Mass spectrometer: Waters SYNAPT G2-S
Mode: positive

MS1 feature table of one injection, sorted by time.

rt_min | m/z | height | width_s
0.17 | 1128.262 | 1.0e3 | 14
0.17 | 1054.255 | 1.1e3 | 3
0.19 | 1054.246 | 1.7e3 | 14
0.21 | 1129.267 | 1.1e3 | 7
0.21 | 1021.263 | 1.0e3 | 2
0.21 | 982.230 | 1.8e3 | 40
0.35 | 1129.263 | 1.3e3 | 5
0.35 | 876.222 | 9.0e2 | 4
0.37 | 981.232 | 1.7e3 | 39
0.37 | 1097.273 | 8.9e2 | 14
0.45 | 115.019 | 1.1e3 | 25
0.45 | 688.168 | 9.5e2 | 10
0.46 | 906.216 | 2.5e3 | 51
0.48 | 834.200 | 2.2e3 | 43
0.54 | 1130.270 | 1.1e3 | 8
0.54 | 835.200 | 1.3e3 | 26
0.54 | 214.247 | 1.1e3 | 13
0.55 | 265.042 | 1.1e3 | 14
0.62 | 949.242 | 9.7e2 | 8
0.63 | 1056.246 | 1.4e3 | 15
0.63 | 538.141 | 1.5e3 | 12
0.65 | 909.215 | 1.1e3 | 21
0.65 | 1056.257 | 9.4e2 | 3
0.66 | 833.201 | 2.8e3 | 31
0.66 | 949.238 | 1.2e3 | 12
0.69 | 1096.271 | 9.9e2 | 11
0.70 | 1054.247 | 1.7e3 | 28
0.71 | 908.216 | 1.9e3 | 21
0.71 | 1128.262 | 1.3e3 | 16
0.71 | 688.170 | 1.1e3 | 17
0.72 | 980.232 | 1.9e3 | 41
0.72 | 1057.246 | 9.4e2 | 15
0.84 | 237.053 | 1.2e3 | 2
0.85 | 237.051 | 1.2e3 | 21
0.86 | 221.076 | 1.8e3 | 4
0.94 | 873.230 | 1.0e3 | 1
0.94 | 908.217 | 1.5e3 | 9
1.00 | 237.053 | 1.0e3 | 9
1.01 | 1056.250 | 1.3e3 | 6
1.02 | 1054.247 | 1.3e3 | 14
1.05 | 115.019 | 1.0e3 | 13
1.06 | 1130.262 | 1.0e3 | 13
1.16 | 834.200 | 1.9e3 | 28
1.17 | 161.041 | 8.9e2 | 17
1.19 | 949.243 | 1.1e3 | 5
1.28 | 1021.257 | 9.4e2 | 21
1.33 | 983.230 | 1.0e3 | 9
1.33 | 981.238 | 1.6e3 | 4
1.33 | 1023.256 | 9.5e2 | 32
1.34 | 874.233 | 8.8e2 | 5
1.35 | 334.326 | 9.5e2 | 12
1.35 | 1131.260 | 9.5e2 | 16
1.38 | 906.204 | 9.4e2 | 3
1.39 | 1054.246 | 1.5e3 | 28
1.39 | 908.216 | 1.7e3 | 19
1.44 | 1022.256 | 9.8e2 | 34
1.50 | 832.200 | 2.8e3 | 35
1.50 | 947.237 | 1.3e3 | 8
1.50 | 98.974 | 1.0e3 | 33
1.50 | 1055.245 | 1.6e3 | 20
1.50 | 949.240 | 1.1e3 | 26
1.52 | 1056.245 | 1.5e3 | 24
1.52 | 1128.258 | 9.4e2 | 6
1.56 | 834.199 | 1.9e3 | 28
1.62 | 833.206 | 1.5e3 | 2
1.64 | 835.198 | 9.9e2 | 23
1.64 | 981.229 | 1.5e3 | 14
1.71 | 873.224 | 1.1e3 | 20
1.73 | 833.200 | 2.5e3 | 12
1.73 | 305.292 | 9.9e2 | 27
1.74 | 1130.257 | 1.1e3 | 16
1.74 | 948.241 | 1.0e3 | 47
1.80 | 947.240 | 1.1e3 | 10
1.85 | 982.230 | 1.8e3 | 18
1.85 | 981.232 | 1.5e3 | 12
1.86 | 1057.241 | 1.0e3 | 8
1.86 | 237.051 | 1.0e3 | 24
1.86 | 834.199 | 1.9e3 | 8
1.86 | 949.239 | 1.0e3 | 16
1.87 | 1021.255 | 9.4e2 | 7
1.87 | 760.188 | 1.9e3 | 3
1.87 | 1055.247 | 1.5e3 | 15
1.90 | 515.390 | 3.4e4 | 6
1.90 | 553.344 | 3.4e3 | 6
1.90 | 329.202 | 2.9e3 | 6
1.95 | 663.423 | 8.6e3 | 6
1.95 | 532.416 | 5.5e3 | 6
1.95 | 721.471 | 2.9e3 | 6
1.95 | 531.384 | 2.6e3 | 6
1.95 | 537.372 | 2.1e3 | 6
1.95 | 680.448 | 1.8e3 | 6
1.95 | 573.440 | 1.3e3 | 6
1.95 | 602.453 | 9.2e2 | 6
1.95 | 801.513 | 9.1e2 | 6
2.03 | 949.234 | 1.0e3 | 2
2.04 | 1055.246 | 1.1e3 | 11
2.04 | 982.237 | 1.1e3 | 1
2.05 | 612.155 | 1.7e3 | 34
2.05 | 93.000 | 1.1e3 | 24
2.06 | 873.223 | 1.2e3 | 19
2.06 | 237.052 | 9.9e2 | 14
2.06 | 1129.264 | 8.9e2 | 19
2.08 | 875.229 | 9.5e2 | 10
2.08 | 515.393 | 9.2e2 | 2
2.11 | 473.244 | 4.0e3 | 5
2.11 | 415.195 | 3.1e3 | 5
2.11 | 119.083 | 1.4e3 | 5
2.17 | 907.223 | 1.3e3 | 5
2.22 | 947.239 | 1.3e3 | 17
2.22 | 874.226 | 1.1e3 | 11
2.22 | 244.256 | 1.0e3 | 3
2.22 | 115.019 | 1.0e3 | 19
2.23 | 908.215 | 1.8e3 | 29
2.24 | 238.115 | 1.2e3 | 4
2.24 | 1055.249 | 9.9e2 | 8
2.25 | 948.240 | 1.1e3 | 8
2.32 | 949.241 | 1.0e3 | 9
2.42 | 947.248 | 9.9e2 | 6
2.42 | 1021.258 | 9.7e2 | 9
2.42 | 835.199 | 1.2e3 | 29
2.43 | 761.184 | 1.3e3 | 13
2.43 | 982.230 | 1.4e3 | 23
2.49 | 230.101 | 8.8e2 | 3
2.49 | 1023.253 | 1.1e3 | 2
2.49 | 948.242 | 1.2e3 | 12
2.50 | 1022.257 | 9.7e2 | 11
2.57 | 240.225 | 1.7e3 | 2
2.58 | 237.017 | 1.4e3 | 18
2.61 | 98.974 | 8.8e2 | 12
2.62 | 191.068 | 1.7e3 | 46
2.70 | 1021.257 | 9.8e2 | 3
2.75 | 1129.261 | 1.1e3 | 1
2.75 | 1055.246 | 1.6e3 | 11
2.77 | 1096.270 | 1.0e3 | 14
2.77 | 1056.246 | 1.5e3 | 12
2.78 | 1129.260 | 1.6e3 | 7
2.78 | 1054.246 | 1.6e3 | 21
2.78 | 1128.262 | 1.3e3 | 11
2.78 | 686.175 | 1.1e3 | 2
2.84 | 761.182 | 1.1e3 | 7
2.84 | 1131.264 | 1.1e3 | 5
2.84 | 1057.243 | 9.7e2 | 19
2.88 | 980.231 | 1.6e3 | 21
2.88 | 612.153 | 1.2e3 | 4
2.88 | 1129.263 | 1.2e3 | 8
2.88 | 835.202 | 9.2e2 | 5
2.89 | 687.169 | 1.1e3 | 11
2.92 | 983.231 | 9.2e2 | 23
2.98 | 760.184 | 2.4e3 | 35
2.98 | 907.216 | 1.9e3 | 25
2.99 | 874.226 | 9.3e2 | 22
2.99 | 1021.255 | 9.8e2 | 4
3.00 | 834.199 | 2.1e3 | 20
3.00 | 833.201 | 2.1e3 | 27
3.00 | 230.099 | 8.9e2 | 14
3.00 | 214.248 | 8.8e2 | 6
3.03 | 685.172 | 3.2e3 | 174
3.03 | 909.209 | 9.1e2 | 5
3.08 | 536.142 | 1.8e3 | 147
3.10 | 949.239 | 1.0e3 | 17
3.10 | 115.019 | 9.6e2 | 17
3.15 | 537.143 | 9.6e2 | 10
3.17 | 908.206 | 1.1e3 | 5
3.17 | 1130.262 | 9.9e2 | 10
3.22 | 1056.246 | 1.3e3 | 12
3.23 | 982.223 | 1.2e3 | 1
3.34 | 1130.268 | 9.2e2 | 5
3.39 | 115.020 | 9.6e2 | 5
3.39 | 611.157 | 2.3e3 | 118
3.40 | 1054.251 | 1.1e3 | 3
3.40 | 949.240 | 1.3e3 | 20
3.40 | 983.230 | 1.1e3 | 14
3.40 | 799.211 | 1.0e3 | 15
3.42 | 1096.269 | 1.0e3 | 4
3.42 | 237.052 | 9.5e2 | 20
3.43 | 610.157 | 3.5e3 | 140
3.43 | 236.056 | 2.9e3 | 56
3.43 | 948.241 | 1.3e3 | 17
3.43 | 1055.247 | 1.2e3 | 15
3.43 | 251.027 | 6.7e3 | 89
3.43 | 686.170 | 2.6e3 | 160
3.43 | 873.225 | 1.5e3 | 35
3.43 | 346.166 | 1.2e3 | 69
3.43 | 214.247 | 1.1e3 | 15
3.44 | 612.155 | 1.7e3 | 34
3.44 | 1021.257 | 1.1e3 | 11
3.46 | 687.169 | 1.3e3 | 34
3.46 | 1023.255 | 1.3e3 | 18
3.47 | 874.225 | 1.5e3 | 9
3.47 | 947.240 | 1.4e3 | 18
3.47 | 1022.254 | 1.1e3 | 10
3.47 | 237.054 | 1.0e3 | 7
3.47 | 514.516 | 9.8e2 | 8
3.48 | 835.199 | 1.1e3 | 20
3.59 | 761.183 | 1.6e3 | 9
3.59 | 1022.257 | 1.0e3 | 12
3.61 | 908.220 | 1.4e3 | 6
3.61 | 1130.259 | 1.2e3 | 7
3.62 | 947.242 | 1.3e3 | 21
3.63 | 983.235 | 1.1e3 | 3
